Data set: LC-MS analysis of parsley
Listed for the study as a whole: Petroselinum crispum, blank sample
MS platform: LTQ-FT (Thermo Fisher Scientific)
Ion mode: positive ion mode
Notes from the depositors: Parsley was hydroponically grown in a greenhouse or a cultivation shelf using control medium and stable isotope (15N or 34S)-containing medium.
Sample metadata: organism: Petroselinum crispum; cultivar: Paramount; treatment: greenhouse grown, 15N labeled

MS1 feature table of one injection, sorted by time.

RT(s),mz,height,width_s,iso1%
5851,532.326,1.4e4,100,-
5854,782.457,2.0e5,23,-
5854,473.363,8.7e4,25,35
5854,803.388,1.9e4,23,-
5854,984.587,1.7e4,20,-
5854,329.247,1.6e4,19,-
5861,864.527,1.1e5,25,52
5861,847.501,3.0e4,22,-
5861,663.440,2.9e4,37,28
5861,885.458,2.5e4,16,57
5865,518.347,2.8e4,40,38
5873,797.525,2.9e4,27,-
5876,759.361,6.5e4,27,52
5876,721.405,5.9e4,27,47
5878,743.381,1.9e4,23,-
5888,449.267,2.2e4,208,48
5888,727.322,1.5e4,32,-
5893,403.233,3.3e4,26,-
5893,699.357,3.1e4,25,55
5893,438.228,1.7e4,40,-
5893,420.260,1.5e4,30,-
5896,715.335,1.0e5,26,42
5896,677.378,9.2e4,26,48
5896,287.092,3.7e4,39,13
5896,817.452,2.6e4,20,36
5896,549.286,2.3e4,20,-
5896,698.394,1.6e4,16,-
5896,341.211,1.3e4,20,-
5896,837.565,1.3e4,20,-
5898,796.522,1.0e5,51,44
5898,865.529,5.3e4,26,35
5898,885.455,2.1e4,26,-
5898,801.478,1.7e4,26,-
5901,699.363,2.5e4,35,68
5901,601.423,1.4e4,45,43
5908,409.274,6.7e4,22,30
5908,223.206,1.3e4,37,-
5917,671.309,9.8e4,26,40
5917,633.354,9.3e4,26,49
5917,655.332,3.2e4,23,45
5917,664.395,1.3e4,33,68
5920,453.252,1.4e4,19,-
5923,712.464,3.1e4,42,43
5930,506.254,8.8e4,22,40
5930,527.184,3.0e4,22,32
5930,489.228,2.9e4,22,32
5930,520.273,1.9e4,22,-
5930,580.328,1.6e4,35,-
5934,785.575,3.2e4,226,-
5937,627.282,1.5e5,23,39
5937,409.225,2.9e4,23,-
5937,566.314,1.3e4,29,-
5939,589.326,1.2e5,23,45
5939,611.310,5.9e4,23,42
5939,620.370,3.9e4,23,43
5942,655.381,2.9e4,62,44
5942,639.404,2.4e4,42,52
5946,421.201,3.6e4,38,29
5950,205.195,6.3e4,33,17
5958,959.493,4.6e4,38,58
5958,455.249,2.1e4,19,-
5961,576.343,1.6e5,19,40
5961,365.199,1.1e5,27,18
5961,794.507,9.2e4,23,-
5961,590.360,9.0e4,14,-
5961,527.289,3.1e4,23,42
5961,646.385,2.4e4,23,-
5961,646.301,2.1e4,23,-
5961,666.433,1.7e4,38,-
5963,820.559,6.3e4,28,55
5963,721.394,4.6e4,46,47
5963,903.528,4.5e4,28,68
5963,878.529,3.6e4,23,45
5963,943.517,2.8e4,28,-
5963,647.423,1.8e4,35,-
5966,705.419,3.0e4,42,31
5969,633.415,1.7e5,49,44
5969,665.429,3.9e4,38,-
5969,503.375,1.8e4,23,-
5978,581.400,8.9e4,57,49
5978,299.201,4.7e4,44,-
5978,411.223,2.8e4,23,-
5978,631.401,1.8e4,46,-
5981,321.173,1.7e5,26,15
5981,546.333,1.2e5,23,47
5981,483.263,5.8e4,26,32
5981,602.359,4.6e4,26,47
5981,588.342,3.6e4,19,40
5981,696.430,2.0e4,23,-
5981,516.331,1.3e4,46,-
5984,463.129,1.9e4,18,-
5984,445.121,1.4e4,18,-
5988,480.159,2.2e4,27,-
5992,422.233,1.9e4,13,-
5996,961.485,1.4e4,13,-
5999,277.147,1.6e5,23,14
5999,666.604,4.5e4,109,59
5999,268.206,3.2e4,23,-
6001,367.197,1.4e5,23,23
6001,712.465,7.2e4,23,47
6001,587.243,3.3e4,21,-
6001,439.236,3.1e4,21,-
6001,733.386,1.4e4,13,-
6003,502.306,1.4e5,21,38
6003,544.317,3.5e4,28,31
6003,546.598,3.4e4,265,52
6003,341.211,3.0e4,15,-
6003,695.437,1.9e4,19,-
6005,566.312,1.9e5,21,36
6005,558.334,4.5e4,25,36
6005,679.406,2.9e4,10,-
6005,571.267,2.2e4,15,-
6008,815.436,8.6e4,14,50
6008,583.416,7.0e4,22,51
6008,777.480,3.9e4,14,44
6008,799.462,3.6e4,14,-
6008,369.209,2.4e4,12,-
6011,600.414,1.9e5,85,-
6011,444.263,1.5e5,14,25
6011,413.220,4.4e4,12,-
6011,233.120,3.6e4,13,-
6011,500.290,3.4e4,10,-
6011,483.274,2.4e4,12,-
6011,205.195,2.0e4,19,-
6011,539.331,1.9e4,14,-
6011,484.277,1.7e4,16,-
6013,758.505,4.3e4,16,-
6013,358.369,1.8e4,67,-
6013,473.306,1.3e4,35,-
6015,784.572,1.4e5,108,31
6015,606.352,5.2e4,13,-
6015,342.256,3.7e4,11,-
6015,466.289,3.4e4,52,-
6015,779.420,2.6e4,26,49
6015,349.253,1.9e4,8,-
6017,554.347,2.4e4,11,-
6017,489.297,1.7e4,9,-
6017,352.197,1.2e4,23,-
6019,970.617,4.7e4,14,53
6019,836.559,4.5e4,79,49
6019,420.194,4.4e4,19,-
6019,391.176,3.3e4,14,-
6019,468.392,1.8e4,11,-
6019,688.456,1.8e4,21,-
6019,490.301,1.5e4,14,-
6021,651.157,1.2e5,85,34
6021,1016.606,1.1e5,11,64
6021,279.144,6.5e4,11,-
6021,596.323,4.0e4,11,-
6021,297.155,3.4e4,14,-
6021,517.822,2.6e4,9,-
6021,267.211,2.2e4,16,-
6021,555.278,1.9e4,24,-
6021,764.540,1.7e4,30,-
6021,350.150,1.5e4,12,-
6024,505.331,1.5e4,24,-
6027,618.427,2.1e5,14,-
6027,619.434,1.6e5,12,33
6027,562.327,6.6e4,21,-
6027,718.476,1.8e4,23,-
6029,491.316,5.6e4,37,42
6029,403.191,1.8e4,21,-
6029,687.499,1.4e4,30,-
6031,866.548,1.0e5,24,53
6031,720.507,4.4e4,23,47
6031,367.264,3.4e4,14,-
6031,532.329,2.5e4,20,-
6031,424.364,2.0e4,11,-
6031,520.357,1.8e4,16,-
6031,629.196,1.5e4,47,-
6034,993.509,6.1e4,11,59
6034,339.159,6.0e4,14,-
6034,495.307,2.8e4,9,-
6034,887.472,1.8e4,13,-
6034,520.309,1.6e4,42,-
6036,731.436,1.2e5,25,45
6036,673.432,9.8e4,20,39
6036,519.305,2.4e4,13,-
6038,691.443,1.6e5,22,46
6038,249.206,4.6e4,98,-
6038,716.437,3.9e4,90,-
6038,628.195,2.3e4,82,-
6041,818.544,8.3e4,15,55
6041,529.390,6.2e4,17,-
6041,815.435,5.9e4,11,-
6041,799.462,3.4e4,9,-
6041,671.371,3.4e4,45,44
6041,777.484,3.1e4,9,-
6041,299.703,2.8e4,15,-
6041,563.297,2.4e4,15,-
6043,552.333,1.1e5,13,40
6043,266.233,5.9e4,72,-
6043,655.396,3.1e4,34,-
6043,536.359,1.7e4,31,-
6043,535.347,1.6e4,50,-
6043,746.455,1.2e4,23,-
6045,949.483,1.7e5,13,56
6045,911.532,3.4e4,10,72
6045,756.494,2.3e4,21,-
6045,632.407,2.1e4,37,-
